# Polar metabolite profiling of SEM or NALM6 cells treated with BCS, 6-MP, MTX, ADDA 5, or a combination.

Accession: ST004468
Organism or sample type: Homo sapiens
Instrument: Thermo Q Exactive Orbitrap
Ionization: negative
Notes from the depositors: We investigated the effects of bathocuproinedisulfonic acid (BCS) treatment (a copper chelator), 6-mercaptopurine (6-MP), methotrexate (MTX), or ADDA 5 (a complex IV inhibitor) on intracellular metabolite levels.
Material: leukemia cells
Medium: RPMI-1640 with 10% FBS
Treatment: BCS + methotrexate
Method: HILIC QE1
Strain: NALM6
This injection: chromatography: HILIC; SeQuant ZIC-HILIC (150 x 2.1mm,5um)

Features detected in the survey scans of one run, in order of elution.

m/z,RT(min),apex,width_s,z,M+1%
278.984,3.42,4.3e6,5,-,-
307.003,3.42,3.6e6,5,-,-
492.933,3.42,3.5e6,5,-,-
291.957,3.42,3.0e6,5,-,-
322.981,3.42,2.9e6,14,-,-
257.867,3.42,2.8e6,7,-,-
108.975,3.42,2.6e6,8,-,-
460.961,3.42,2.6e6,6,-,-
395.178,3.42,2.4e6,6,-,-
154.002,3.42,2.3e6,5,-,-
261.966,3.42,2.3e6,5,-,-
364.992,3.42,2.0e6,11,-,-
275.014,3.42,1.8e6,9,-,-
220.974,3.42,1.6e6,9,-,-
378.988,3.42,1.4e6,5,-,-
320.973,3.42,1.3e6,5,-,-
288.976,3.42,6.6e5,5,-,-
135.030,3.44,1.8e6,13,-,-
258.090,3.46,1.2e6,8,-,-
306.962,3.47,1.3e6,6,-,-
258.020,3.47,1.2e6,8,-,-
351.012,3.47,1.2e6,4,-,-
257.940,3.47,1.2e6,4,-,-
321.965,3.47,8.7e5,6,-,-
380.987,3.47,7.3e5,6,-,-
335.017,3.49,2.8e6,7,-,-
261.667,3.49,2.3e6,10,-,-
794.936,3.49,6.3e6,8,-,-
261.975,3.49,6.3e6,6,1,18
277.976,3.49,5.9e6,5,-,-
262.989,3.49,5.2e6,4,-,-
398.956,3.49,4.0e6,6,-,-
277.944,3.49,3.6e6,4,-,-
234.985,3.49,3.6e6,4,-,-
520.964,3.49,3.6e6,5,-,-
208.974,3.49,3.5e6,8,-,-
236.969,3.49,2.9e6,9,-,-
120.999,3.49,2.6e6,8,-,-
243.985,3.49,2.5e6,7,-,-
256.975,3.49,2.2e6,7,-,-
